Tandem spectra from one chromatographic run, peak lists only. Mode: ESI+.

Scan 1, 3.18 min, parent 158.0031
|m/z|相対強度 (%)|
|:---|:---|
|55.9349|32|
|67.0547|2|
|70.0655|3|
|72.0811|12|
|72.9373|10|
|73.9453|3|
|78.9973|18|
|86.0965|4|
|88.9686|9|
|90.9478|11|
|90.9768|15|
|97.0078|51|
|98.0966|5|
|106.9922|92|
|107.9506|8|
|108.9587|2|
|111.9685|3|
|113.9640|35|
|125.0029|100|
|125.9614|9|
|128.9511|56|
|129.9792|5|
|131.9747|26|
|135.9459|25|
|141.1389|3|
|141.9589|4|
|146.9618|15|
|149.9852|4|
|153.9561|7|
|158.0031|3|

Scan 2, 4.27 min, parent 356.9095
|m/z|相対強度 (%)|
|:---|:---|
|62.0897|4|
|78.0839|5|
|79.0515|5|
|90.9767|100|
|91.8908|7|
|92.8759|5|
|220.9348|57|
|288.9218|28|
|296.9221|6|
|322.6628|9|

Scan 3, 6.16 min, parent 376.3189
|m/z|相対強度 (%)|
|:---|:---|
|90.9767|13|
|157.1314|3|
|211.8193|3|
|257.2002|3|
|376.3189|100|

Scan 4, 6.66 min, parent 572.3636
|m/z|相対強度 (%)|
|:---|:---|
|57.9454|5|
|89.0598|5|
|106.0654|6|
|109.9761|5|
|115.9082|5|
|122.8783|5|
|154.0093|5|
|168.0114|10|
|197.0947|5|
|204.0441|13|
|265.7891|5|
|279.0914|21|
|291.0911|100|
|292.0941|18|
|438.7285|6|

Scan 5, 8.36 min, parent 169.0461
|m/z|相対強度 (%)|
|:---|:---|
|67.9353|3|
|72.9374|4|
|84.9599|24|
|86.9558|7|
|86.9641|8|
|86.9930|3|
|87.9560|4|
|88.9527|18|
|100.0245|9|
|102.9706|4|
|106.9634|5|
|109.0651|5|
|111.0444|5|
|113.9641|14|
|118.0352|46|
|119.0359|5|
|119.9573|4|
|120.0327|3|
|126.9723|9|
|128.0195|25|
|128.9511|4|
|128.9715|3|
|129.0202|3|
|130.9668|6|
|131.9747|6|
|136.0460|18|
|140.9517|6|
|144.9832|5|
|146.0303|100|
|146.9821|7|
|147.0312|10|
|147.9455|5|
|148.0277|7|
|148.9773|6|
|159.9696|4|
|164.0403|14|

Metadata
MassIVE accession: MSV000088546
